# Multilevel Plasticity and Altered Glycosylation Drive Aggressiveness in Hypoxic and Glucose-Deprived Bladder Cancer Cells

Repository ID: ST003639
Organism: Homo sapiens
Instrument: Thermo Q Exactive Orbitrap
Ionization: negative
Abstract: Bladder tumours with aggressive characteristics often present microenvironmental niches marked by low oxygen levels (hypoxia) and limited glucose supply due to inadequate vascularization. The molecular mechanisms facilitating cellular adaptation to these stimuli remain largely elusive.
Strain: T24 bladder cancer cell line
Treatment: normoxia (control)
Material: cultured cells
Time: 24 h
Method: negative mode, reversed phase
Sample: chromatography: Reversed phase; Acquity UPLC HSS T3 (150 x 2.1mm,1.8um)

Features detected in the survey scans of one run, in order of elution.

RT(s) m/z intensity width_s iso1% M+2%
696 369.8792 2.0e5 30 - -
696 161.0100 1.9e5 45 - -
696 145.9914 1.7e5 11 - -
696 197.9211 1.7e5 13 - -
696 85.0033 1.6e5 66 - -
696 107.9553 1.1e5 45 - -
696 186.9143 1.0e5 33 - -
696 176.0098 1.0e5 28 - -
696 97.9303 9.0e4 20 - -
696 121.0148 9.0e4 206 - -
696 141.8779 8.8e4 26 - -
696 155.9236 8.3e4 33 - -
696 807.5538 8.2e4 54 - -
696 172.0262 7.7e4 28 - -
696 102.9226 7.4e4 22 - -
696 155.0358 7.3e4 35 - -
696 147.9968 7.2e4 41 - -
696 251.0092 6.9e4 27 - -
696 141.9051 5.9e4 14 - -
696 195.9220 5.8e4 13 - -
696 196.0263 5.6e4 21 - -
696 172.0149 5.0e4 8 - -
696 110.9958 4.9e4 24 - -
696 203.0210 4.5e4 25 - -
696 97.9329 4.4e4 18 - -
697 107.0242 5.8e5 75 - -
697 123.9336 5.7e5 41 - -
697 121.0035 5.7e5 30 - -
697 145.0150 5.6e5 29 19 -
697 149.9761 5.3e5 14 - -
697 133.9989 4.0e5 35 - -
697 211.9880 2.2e5 31 - -
697 218.9063 2.0e5 18 - -
697 124.9542 1.9e5 54 - -
697 131.9896 1.5e5 29 - -
697 168.9888 1.3e5 66 - -
697 133.0151 1.2e5 52 - -
697 291.9279 1.2e5 27 - -
697 202.9774 1.2e5 17 - -
697 219.9842 1.0e5 20 - -
697 101.9233 1.0e5 20 - -
697 116.0247 1.0e5 41 - -
697 158.9869 1.0e5 29 - -
697 182.8743 9.8e4 39 - -
697 175.0258 9.6e4 50 - -
697 792.5345 9.5e4 55 - -
697 208.9843 9.3e4 24 - -
697 119.0009 8.6e4 34 - -
697 252.9746 8.4e4 18 - -
697 160.9962 7.9e4 24 - -
697 184.0151 7.7e4 18 - -
697 151.0506 7.6e4 39 - -
697 768.5218 7.4e4 51 - -
697 255.8370 7.0e4 25 - -
697 218.9863 6.9e4 51 - -
697 215.9831 6.8e4 39 - -
697 157.0262 6.7e4 44 - -
697 202.0370 6.5e4 50 - -
697 212.9794 6.3e4 45 - -
697 164.9801 5.7e4 11 - -
697 173.0101 5.6e4 29 - -
697 148.9985 5.6e4 10 - -
697 195.0696 5.6e4 38 - -
697 102.0088 5.5e4 17 - -
697 131.9149 5.2e4 12 - -
697 256.9861 5.0e4 8 - -
697 171.0422 4.4e4 12 - -
697 296.0457 4.2e4 65 - -
699 236.9797 5.5e5 60 - -
699 100.9250 3.6e5 26 - -
699 174.9821 2.7e5 25 - -
699 144.0197 2.5e5 24 - -
699 200.0214 2.3e5 37 - -
699 209.0854 2.3e5 18 - -
699 141.0201 2.2e5 24 - -
699 170.0104 2.2e5 22 - -
699 252.0733 2.0e5 14 - -
699 764.5592 1.5e5 51 45 -
699 274.9768 1.4e5 13 - -
699 197.0329 1.3e5 17 - -
699 186.9819 1.3e5 26 - -
699 183.0422 1.3e5 21 - -
699 213.9640 1.2e5 30 - -
699 235.9957 1.2e5 366 - -
699 194.0106 1.1e5 12 - -
699 135.0192 8.7e4 33 - -
699 796.5516 8.7e4 55 - -
699 233.0333 7.5e4 42 - -
699 230.9867 7.4e4 63 - -
699 137.9937 7.1e4 41 - -
699 168.0200 6.5e4 26 - -
699 203.8185 6.1e4 78 - -
699 192.0314 6.0e4 11 - -
699 101.9221 5.9e4 46 - -
699 217.8494 5.9e4 37 - -
699 209.0217 5.8e4 26 - -
699 281.9815 5.8e4 14 - -
699 156.9903 5.5e4 59 - -
699 211.0265 5.5e4 8 - -
699 199.0374 5.0e4 17 - -
699 208.0377 4.8e4 16 - -
699 222.0061 4.2e4 11 - -
700 251.0964 4.9e5 14 - -
700 105.9192 4.7e5 35 - -
700 248.9992 3.9e5 20 - -
700 268.0515 2.3e5 18 - -
700 186.0167 1.9e5 18 - -
700 191.8922 1.8e5 31 - -
700 258.9817 1.6e5 18 - -
700 158.9588 1.4e5 126 - -
700 158.9183 1.4e5 33 - -
700 223.1013 1.3e5 10 - -
700 426.9692 1.3e5 18 - -
700 249.9709 1.2e5 25 - -
700 206.9887 1.2e5 30 - -
700 160.0147 1.1e5 37 - -
700 336.9741 9.8e4 26 - -
700 107.9195 9.7e4 38 - -
700 121.9810 9.3e4 20 - -
700 110.9332 9.1e4 27 - -
700 189.0052 8.9e4 11 - -
700 125.9235 8.9e4 17 - -
700 101.9468 8.5e4 18 - -
700 358.9753 8.3e4 20 - -
700 100.9451 8.1e4 38 - -
700 197.0082 7.9e4 18 - -
700 315.9833 7.6e4 10 - -
700 249.0812 7.6e4 11 - -
700 194.0219 6.7e4 24 - -
700 106.0037 6.2e4 22 - -
700 113.0173 5.4e4 26 - -
701 126.9043 3.7e5 34 - -
701 236.0967 3.1e5 16 - -
701 145.9634 2.8e5 12 - -
701 196.0108 2.3e5 37 - -
701 123.9729 2.2e5 18 - -
701 103.9200 2.1e5 35 - -
701 223.8647 1.5e5 34 - -
701 280.9835 7.4e4 22 - -
701 115.9436 7.2e4 51 - -
701 154.9838 7.2e4 35 - -
701 148.0255 6.9e4 100 - -
701 209.0330 6.1e4 33 - -
701 133.0012 5.2e4 24 - -
701 237.1173 5.0e4 10 - -
703 351.1859 4.9e5 20 16 -
703 131.0357 2.2e5 332 - -
703 146.0280 1.7e5 13 - -
703 347.9908 1.5e5 13 - -
703 118.0106 9.0e4 9 - -
703 118.0115 8.6e4 8 - -
703 293.1407 7.4e4 20 - -
703 128.9959 7.3e4 30 - -
703 118.0004 7.1e4 13 - -
703 202.9517 6.2e4 74 - -
703 823.5759 5.6e4 55 - -
703 200.0327 5.3e4 108 - -
703 158.0354 5.1e4 28 - -
703 175.0370 4.3e4 10 - -
704 218.9655 6.3e5 83 - -
704 307.1561 3.3e5 18 22 -
704 200.9547 1.5e5 72 - -
704 766.5178 1.2e5 56 - -
704 80.9737 1.1e5 47 - -
704 323.1544 1.0e5 21 - -
704 337.1703 8.0e4 21 - -
704 164.9608 7.4e4 14 - -
704 82.9708 5.3e4 10 - -
704 321.1736 4.7e4 14 - -
704 209.9691 4.1e4 9 - -
704 323.1698 4.0e4 7 - -
704 124.9832 3.8e4 8 - -
705 220.9626 2.7e5 71 - -
705 308.9790 2.4e5 17 - -
705 410.2386 1.4e5 7 - -
705 191.0208 8.7e4 299 - -
707 295.2652 2.0e5 8 - -
707 555.2747 1.5e5 26 - -
707 386.2384 1.0e5 9 - -
707 134.8524 6.3e4 24 - -
707 299.1986 6.1e4 18 - -
707 737.5390 4.6e4 12 - -
708 209.0127 3.8e5 108 - -
708 129.0186 2.1e5 121 - -
708 168.9809 7.6e4 101 - -
708 180.9811 7.4e4 45 - -
708 574.9583 4.7e4 12 - -
708 246.9818 4.0e4 12 - -
709 134.9359 5.8e4 14 - -
709 172.0262 4.5e4 16 - -
710 156.9805 1.2e5 225 - -
710 128.9959 9.8e4 13 - -
710 145.9634 9.8e4 33 - -
710 153.8681 5.5e4 26 - -
712 421.2281 2.0e5 14 - -
712 194.9968 1.7e5 69 - -
712 145.0262 9.3e4 319 - -
712 533.2907 7.6e4 34 - -
712 305.0713 6.2e4 22 - -
712 335.1910 5.5e4 17 - -
